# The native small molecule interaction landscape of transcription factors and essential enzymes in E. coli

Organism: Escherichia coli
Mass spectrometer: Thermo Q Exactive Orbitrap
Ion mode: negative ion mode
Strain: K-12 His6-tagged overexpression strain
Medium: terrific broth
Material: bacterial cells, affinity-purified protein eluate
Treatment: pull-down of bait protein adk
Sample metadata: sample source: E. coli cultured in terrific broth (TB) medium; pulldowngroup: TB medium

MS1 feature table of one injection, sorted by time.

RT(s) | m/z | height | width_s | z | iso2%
87 | 244.874 | 1.1e5 | 35 | - | -
87 | 198.936 | 1.1e5 | 30 | - | -
87 | 390.831 | 7.6e4 | 25 | - | -
87 | 456.802 | 5.9e4 | 19 | - | -
87 | 173.117 | 4.6e4 | 361 | - | -
87 | 203.055 | 4.1e4 | 19 | - | -
87 | 218.895 | 3.6e4 | 28 | - | -
87 | 217.071 | 3.6e4 | 21 | - | -
87 | 179.091 | 3.3e4 | 30 | - | -
89 | 200.092 | 1.7e5 | 23 | - | -
89 | 214.108 | 1.1e5 | 17 | - | -
89 | 324.859 | 4.7e4 | 22 | - | -
89 | 219.087 | 3.9e4 | 18 | - | -
89 | 114.055 | 3.4e4 | 322 | - | -
90 | 119.024 | 3.2e4 | 73 | - | -
91 | 159.101 | 5.7e4 | 342 | - | -
91 | 112.998 | 4.3e4 | 341 | - | -
91 | 122.031 | 3.5e4 | 46 | - | -
92 | 156.029 | 1.7e5 | 23 | - | -
92 | 178.902 | 1.3e5 | 43 | - | -
92 | 277.129 | 8.0e4 | 19 | - | -
92 | 245.102 | 4.8e4 | 15 | - | -
92 | 257.102 | 4.1e4 | 23 | - | -
92 | 259.118 | 3.8e4 | 23 | - | -
92 | 136.961 | 3.2e4 | 45 | - | -
93 | 133.049 | 7.0e4 | 45 | - | -
93 | 126.018 | 5.5e4 | 28 | - | -
93 | 289.129 | 4.2e4 | 18 | - | -
93 | 146.081 | 3.5e4 | 335 | - | -
93 | 325.293 | 2.4e4 | 276 | - | -
95 | 215.092 | 1.2e5 | 35 | - | -
95 | 146.045 | 2.6e4 | 52 | - | -
95 | 257.239 | 2.1e4 | 218 | - | -
95 | 131.016 | 2.1e4 | 9 | - | -
95 | 225.149 | 2.0e4 | 7 | - | -
95 | 127.013 | 1.9e4 | 20 | - | -
96 | 125.899 | 1.3e5 | 11 | - | -
96 | 170.081 | 1.2e5 | 20 | - | -
96 | 198.040 | 5.3e4 | 12 | - | -
96 | 126.091 | 4.3e4 | 12 | - | -
96 | 206.897 | 2.7e4 | 24 | - | -
96 | 241.975 | 2.5e4 | 9 | - | -
96 | 229.071 | 2.2e4 | 11 | - | -
97 | 150.947 | 7.7e4 | 19 | - | -
97 | 229.144 | 2.3e4 | 12 | - | -
98 | 228.123 | 2.2e4 | 6 | - | -
100 | 152.034 | 4.7e4 | 31 | - | -
100 | 799.725 | 3.5e4 | 11 | - | -
100 | 136.897 | 2.5e4 | 23 | - | -
100 | 852.708 | 2.4e4 | 5 | - | -
100 | 905.688 | 2.2e4 | 7 | - | -
100 | 185.111 | 2.1e4 | 12 | - | -
101 | 125.899 | 7.3e4 | 9 | - | -
101 | 673.765 | 5.3e4 | 14 | - | -
101 | 726.747 | 4.5e4 | 10 | - | -
101 | 693.761 | 4.3e4 | 10 | - | -
101 | 832.712 | 4.0e4 | 7 | - | -
101 | 567.801 | 2.7e4 | 14 | - | -
101 | 125.034 | 2.1e4 | 190 | - | -
101 | 109.039 | 2.0e4 | 22 | - | -
102 | 620.783 | 5.2e4 | 14 | - | -
102 | 640.779 | 4.7e4 | 16 | - | -
102 | 779.729 | 4.1e4 | 6 | - | -
102 | 746.745 | 3.4e4 | 10 | - | -
102 | 118.941 | 2.6e4 | 44 | - | -
102 | 161.035 | 1.9e4 | 130 | - | -
105 | 1052.627 | 3.1e4 | 11 | - | -
105 | 774.728 | 2.6e4 | 13 | - | -
105 | 524.821 | 2.6e4 | 24 | - | -
105 | 461.836 | 2.6e4 | 13 | - | -
105 | 237.134 | 2.1e4 | 118 | - | -
105 | 131.053 | 2.0e4 | 28 | - | -
106 | 628.770 | 1.4e5 | 19 | - | -
106 | 562.798 | 1.0e5 | 24 | - | -
106 | 840.698 | 7.7e4 | 18 | - | -
106 | 668.762 | 4.7e4 | 19 | - | -
106 | 648.767 | 3.5e4 | 20 | - | -
106 | 701.749 | 3.4e4 | 16 | - | -
106 | 754.731 | 2.8e4 | 10 | - | -
106 | 469.823 | 2.5e4 | 23 | - | -
106 | 590.792 | 1.6e4 | 8 | - | -
107 | 522.805 | 1.7e5 | 20 | - | -
107 | 408.854 | 1.2e5 | 18 | - | -
107 | 355.872 | 7.4e4 | 18 | - | -
107 | 734.734 | 6.4e4 | 18 | - | -
107 | 946.662 | 5.9e4 | 18 | - | -
107 | 418.857 | 4.8e4 | 28 | - | -
107 | 484.829 | 3.8e4 | 23 | - | -
107 | 681.752 | 3.5e4 | 15 | - | -
107 | 342.882 | 3.4e4 | 20 | - | -
107 | 500.824 | 3.3e4 | 21 | - | -
107 | 418.839 | 3.0e4 | 18 | - | -
107 | 762.717 | 2.5e4 | 11 | - | -
107 | 496.826 | 2.1e4 | 16 | - | -
107 | 262.871 | 1.7e4 | 13 | - | -
108 | 272.900 | 1.2e5 | 25 | - | -
108 | 375.868 | 7.0e4 | 18 | - | -
108 | 288.895 | 5.7e4 | 28 | - | -
108 | 856.672 | 4.5e4 | 29 | - | -
108 | 962.637 | 3.8e4 | 23 | - | -
